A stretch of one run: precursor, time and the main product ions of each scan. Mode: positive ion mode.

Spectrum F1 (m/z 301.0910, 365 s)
105.073 (57), 119.081 (31), 133.101 (33), 169.105 (41), 175.153 (33), 187.141 (39), 201.169 (55), 217.156 (38), 240.226 (46), 245.076 (100)

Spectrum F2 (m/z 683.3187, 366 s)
109.105 (46), 170.108 (49), 241.006 (47), 266.062 (50), 335.130 (58), 363.180 (58), 367.238 (45), 371.199 (100), 679.412 (74), 680.424 (55)

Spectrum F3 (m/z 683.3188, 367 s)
110.071 (90), 245.048 (74), 245.145 (77), 249.068 (100), 289.169 (96), 307.157 (71), 371.160 (71), 372.163 (77), 449.800 (75), 663.428 (100)

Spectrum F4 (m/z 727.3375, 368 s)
216.126 (18), 309.226 (22), 325.211 (19), 327.186 (17), 367.222 (24), 368.227 (17), 385.236 (26), 445.252 (30), 526.297 (19), 725.412 (100)

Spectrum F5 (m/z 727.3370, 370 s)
367.220 (23), 368.232 (16), 369.243 (21), 385.238 (15), 439.250 (14), 445.260 (29), 446.255 (14), 463.247 (16), 724.409 (16), 725.413 (100)

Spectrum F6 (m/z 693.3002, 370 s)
161.056 (67), 231.096 (46), 257.116 (40), 259.125 (83), 309.206 (46), 357.204 (41), 358.218 (48), 378.191 (40), 561.340 (82), 691.398 (100)

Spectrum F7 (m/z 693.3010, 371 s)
123.043 (54), 259.133 (84), 261.110 (63), 317.133 (57), 357.202 (84), 359.187 (59), 381.206 (57), 401.225 (74), 561.341 (88), 691.401 (100)

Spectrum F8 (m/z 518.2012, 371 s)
111.044 (14), 243.121 (14), 270.155 (15), 291.203 (15), 316.165 (36), 375.176 (21), 426.242 (33), 427.240 (31), 486.260 (100), 487.264 (48)

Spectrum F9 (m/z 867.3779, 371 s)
309.216 (6), 325.214 (7), 367.225 (34), 368.231 (13), 369.238 (15), 385.233 (8), 427.254 (12), 428.253 (9), 445.255 (100), 446.259 (19)

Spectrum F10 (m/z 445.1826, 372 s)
285.221 (12), 307.202 (16), 309.219 (17), 325.215 (38), 327.195 (17), 367.224 (100), 368.228 (60), 369.238 (34), 385.235 (40), 428.253 (22)

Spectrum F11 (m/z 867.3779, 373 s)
325.212 (9), 367.223 (26), 368.225 (9), 369.235 (10), 385.230 (7), 427.246 (10), 428.255 (17), 443.241 (7), 445.256 (100), 446.258 (24)

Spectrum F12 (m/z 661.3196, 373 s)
149.141 (21), 301.182 (29), 343.187 (33), 357.203 (26), 359.184 (29), 443.236 (43), 443.267 (24), 527.292 (38), 557.304 (43), 659.410 (100)

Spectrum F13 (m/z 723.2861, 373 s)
301.141 (57), 302.143 (15), 309.219 (53), 367.224 (50), 368.224 (23), 385.232 (24), 427.242 (16), 428.251 (19), 445.254 (100), 446.255 (34)

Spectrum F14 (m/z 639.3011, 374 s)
156.073 (57), 199.136 (66), 220.055 (55), 252.199 (75), 337.237 (62), 359.225 (71), 361.230 (59), 363.213 (100), 553.295 (71), 637.442 (68)

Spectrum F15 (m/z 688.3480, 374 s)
149.100 (77), 161.055 (81), 161.097 (90), 259.131 (92), 291.198 (63), 359.183 (74), 401.232 (100), 459.233 (77), 543.330 (69), 561.332 (100)

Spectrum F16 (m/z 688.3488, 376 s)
143.085 (41), 149.102 (41), 151.121 (50), 157.098 (49), 161.058 (53), 259.133 (100), 443.277 (42), 469.248 (40), 561.352 (41), 685.430 (56)

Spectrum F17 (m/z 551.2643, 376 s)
124.038 (70), 139.038 (60), 158.096 (61), 170.087 (88), 181.103 (60), 340.217 (74), 389.210 (57), 423.517 (60), 455.111 (62), 465.242 (100)

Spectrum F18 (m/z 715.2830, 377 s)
259.128 (97), 313.177 (76), 317.133 (100), 331.188 (61), 359.186 (66), 361.206 (64), 376.247 (58), 403.208 (62), 413.224 (65), 415.250 (60)

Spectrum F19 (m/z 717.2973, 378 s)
207.099 (13), 221.117 (14), 223.037 (12), 317.132 (12), 359.184 (17), 359.214 (12), 397.199 (15), 493.240 (13), 591.316 (12), 715.400 (100)

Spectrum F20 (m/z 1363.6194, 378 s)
461.284 (5), 561.337 (8), 562.344 (6), 661.388 (5), 689.456 (4), 693.419 (100), 694.419 (28), 695.420 (11), 696.426 (4), 709.388 (6)

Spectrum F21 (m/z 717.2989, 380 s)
207.103 (21), 317.139 (23), 331.186 (24), 357.202 (20), 359.211 (23), 441.232 (21), 486.304 (26), 559.329 (21), 681.384 (24), 715.396 (100)

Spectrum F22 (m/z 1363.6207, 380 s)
461.285 (10), 543.329 (5), 561.342 (11), 591.317 (4), 661.392 (5), 688.461 (4), 693.417 (100), 694.420 (55), 695.428 (9), 709.395 (4)

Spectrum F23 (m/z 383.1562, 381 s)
129.070 (6), 131.082 (4), 137.062 (4), 147.116 (5), 279.161 (7), 323.198 (100), 324.200 (23), 325.202 (6), 341.209 (12), 381.214 (4)

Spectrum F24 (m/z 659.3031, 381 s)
177.087 (38), 230.130 (29), 231.179 (29), 239.088 (30), 257.132 (40), 259.129 (50), 291.191 (31), 371.177 (30), 527.339 (46), 657.387 (100)

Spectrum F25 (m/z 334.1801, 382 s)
111.082 (13), 131.084 (13), 147.117 (17), 166.097 (20), 177.126 (100), 195.099 (15), 207.101 (20), 221.115 (14), 263.237 (15), 319.228 (14)

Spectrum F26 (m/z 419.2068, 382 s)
107.968 (58), 123.892 (54), 141.066 (56), 208.101 (100), 223.210 (56), 229.156 (53), 275.172 (58), 275.200 (55), 359.221 (78), 417.140 (54)

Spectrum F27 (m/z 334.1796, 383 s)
109.099 (10), 133.108 (9), 147.115 (8), 164.120 (8), 177.126 (18), 207.099 (100), 229.074 (7), 258.287 (8), 271.219 (8), 302.941 (7)

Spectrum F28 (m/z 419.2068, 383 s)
153.104 (58), 199.069 (78), 207.099 (100), 209.130 (57), 245.161 (56), 252.196 (60), 275.169 (56), 293.148 (56), 293.174 (63), 338.247 (72)

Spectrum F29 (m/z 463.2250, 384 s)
93.073 (47), 127.035 (73), 137.093 (53), 143.084 (46), 197.150 (60), 323.194 (64), 324.197 (50), 345.272 (49), 383.215 (100), 443.337 (47)

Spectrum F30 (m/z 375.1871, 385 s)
135.115 (58), 155.105 (59), 161.095 (59), 201.124 (59), 202.023 (79), 211.071 (58), 269.250 (59), 279.222 (60), 334.234 (100), 335.187 (63)

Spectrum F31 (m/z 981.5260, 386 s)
211.064 (65), 229.076 (81), 335.190 (100), 353.200 (58), 359.218 (61), 371.213 (43), 383.172 (43), 507.298 (46), 508.302 (29), 667.445 (72)

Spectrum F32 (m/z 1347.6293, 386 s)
341.204 (10), 645.401 (9), 675.409 (13), 677.421 (100), 678.427 (32), 679.431 (16), 693.414 (60), 694.427 (14), 695.413 (10), 1031.662 (10)

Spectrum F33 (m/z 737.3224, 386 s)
259.133 (100), 261.108 (62), 287.164 (64), 309.208 (64), 357.200 (70), 399.216 (68), 421.228 (72), 439.242 (61), 561.331 (96), 655.321 (73)

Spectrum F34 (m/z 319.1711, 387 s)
106.083 (28), 107.085 (33), 163.096 (32), 230.079 (26), 263.231 (42), 281.243 (28), 289.216 (49), 290.226 (38), 303.236 (41), 317.213 (100)

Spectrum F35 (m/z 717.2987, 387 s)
91.057 (49), 121.027 (46), 259.131 (100), 285.245 (53), 333.200 (47), 347.182 (54), 364.262 (56), 397.201 (46), 417.226 (50), 485.291 (58)

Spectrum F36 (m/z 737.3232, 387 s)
207.096 (46), 231.094 (44), 259.129 (52), 287.157 (52), 309.203 (45), 357.207 (85), 359.186 (57), 423.216 (100), 463.243 (44), 663.339 (43)

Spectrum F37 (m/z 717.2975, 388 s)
161.105 (34), 191.125 (41), 257.110 (38), 259.127 (54), 286.159 (34), 329.164 (36), 375.215 (34), 485.284 (35), 567.326 (39), 715.395 (100)

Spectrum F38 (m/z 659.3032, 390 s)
149.092 (91), 291.191 (99), 357.206 (71), 402.229 (65), 441.239 (70), 443.270 (100), 444.278 (90), 499.301 (69), 627.394 (71), 657.393 (64)

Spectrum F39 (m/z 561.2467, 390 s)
149.091 (29), 153.069 (28), 155.106 (31), 231.100 (37), 245.168 (28), 281.289 (29), 293.181 (32), 317.133 (65), 359.183 (100), 487.292 (28)

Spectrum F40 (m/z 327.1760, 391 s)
153.094 (18), 169.126 (18), 174.073 (20), 199.147 (19), 267.267 (42), 271.162 (19), 283.687 (22), 286.311 (58), 287.193 (100), 325.210 (38)

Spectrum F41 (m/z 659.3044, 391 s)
271.169 (53), 317.139 (96), 341.175 (100), 355.183 (74), 359.180 (98), 443.278 (59), 512.513 (52), 525.280 (92), 657.356 (70), 657.391 (97)

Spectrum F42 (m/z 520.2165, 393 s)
318.180 (27), 345.201 (21), 371.210 (21), 372.227 (48), 373.228 (21), 428.253 (65), 487.258 (23), 488.277 (100), 489.276 (22), 518.288 (75)

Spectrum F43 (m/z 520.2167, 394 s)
213.131 (19), 372.227 (41), 428.256 (35), 429.259 (21), 432.243 (22), 486.264 (18), 488.276 (90), 489.280 (48), 503.301 (19), 518.288 (100)

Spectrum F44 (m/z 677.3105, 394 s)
245.116 (17), 275.128 (14), 277.142 (17), 310.213 (15), 359.183 (20), 373.199 (20), 443.233 (16), 443.278 (22), 543.331 (20), 675.406 (100)

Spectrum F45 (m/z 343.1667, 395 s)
135.119 (44), 195.141 (45), 263.168 (44), 299.184 (44), 313.699 (42), 315.214 (44), 324.728 (44), 332.215 (42), 341.206 (64), 341.273 (100)

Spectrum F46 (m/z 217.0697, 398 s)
107.050 (100), 108.054 (9), 121.064 (4), 126.005 (4), 156.967 (5), 179.996 (5), 186.111 (6), 194.100 (8), 205.985 (5), 215.132 (5)

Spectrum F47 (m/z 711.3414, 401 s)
172.120 (5), 173.066 (6), 186.056 (5), 241.073 (7), 307.201 (7), 367.223 (100), 368.227 (27), 369.223 (7), 707.396 (6), 708.423 (6)

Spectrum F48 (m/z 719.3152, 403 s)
229.078 (40), 259.132 (34), 359.183 (29), 367.223 (72), 373.191 (40), 487.296 (38), 499.263 (61), 569.335 (26), 587.349 (44), 717.416 (100)

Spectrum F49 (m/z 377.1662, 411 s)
93.059 (97), 169.020 (79), 193.056 (78), 209.055 (78), 211.068 (66), 279.160 (98), 309.202 (94), 325.877 (90), 341.143 (72), 375.220 (100)

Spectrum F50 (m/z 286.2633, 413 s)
98.094 (23), 105.075 (19), 111.118 (25), 126.047 (21), 147.118 (20), 199.167 (40), 200.163 (19), 227.118 (25), 267.222 (26), 284.329 (100)

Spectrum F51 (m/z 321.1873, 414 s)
62.946 (12), 137.059 (53), 171.124 (10), 177.095 (11), 231.177 (12), 249.188 (20), 255.200 (10), 277.179 (100), 278.185 (21), 319.224 (12)

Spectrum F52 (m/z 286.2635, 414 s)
105.072 (24), 135.119 (22), 154.075 (26), 199.173 (24), 209.112 (21), 225.182 (25), 255.117 (38), 284.254 (24), 284.291 (21), 284.331 (100)

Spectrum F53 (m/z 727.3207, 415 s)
251.091 (3), 305.173 (3), 377.229 (100), 378.233 (12), 379.242 (3), 383.183 (4), 523.319 (4), 561.328 (3), 591.399 (3), 725.424 (3)

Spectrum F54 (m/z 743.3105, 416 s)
161.058 (78), 259.130 (82), 332.156 (64), 359.195 (98), 423.210 (88), 445.257 (100), 446.246 (89), 511.299 (82), 611.351 (67), 741.421 (75)

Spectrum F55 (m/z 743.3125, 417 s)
217.081 (42), 226.952 (41), 259.128 (41), 383.182 (54), 446.256 (39), 511.300 (40), 512.295 (43), 612.374 (39), 655.349 (57), 741.399 (100)

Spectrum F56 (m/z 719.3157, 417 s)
195.099 (70), 217.082 (79), 259.129 (100), 399.213 (71), 459.234 (85), 469.292 (79), 487.302 (72), 499.267 (67), 543.322 (75), 587.349 (60)

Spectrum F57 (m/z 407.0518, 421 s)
175.120 (76), 179.066 (70), 189.057 (63), 201.055 (70), 319.181 (63), 327.193 (100), 327.246 (64), 371.088 (64), 405.136 (80), 405.256 (79)

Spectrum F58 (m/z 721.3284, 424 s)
190.070 (8), 243.099 (8), 293.138 (12), 359.187 (9), 401.188 (9), 427.246 (9), 487.279 (14), 589.370 (13), 632.346 (8), 719.434 (100)

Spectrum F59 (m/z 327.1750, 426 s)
124.122 (35), 143.082 (48), 150.136 (26), 213.129 (28), 237.169 (50), 285.280 (62), 286.307 (29), 305.082 (25), 310.307 (31), 325.211 (100)

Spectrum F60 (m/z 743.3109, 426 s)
259.130 (68), 287.165 (67), 329.211 (72), 341.168 (61), 343.154 (74), 359.180 (63), 359.216 (62), 383.185 (100), 513.154 (76), 583.278 (72)

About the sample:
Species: Cyanobacteria
Instrument: maXis
Preparation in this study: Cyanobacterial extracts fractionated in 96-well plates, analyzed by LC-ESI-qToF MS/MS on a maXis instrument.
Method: LC-ESI-qToF MS/MS, maXis
Data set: Cyanobacteria
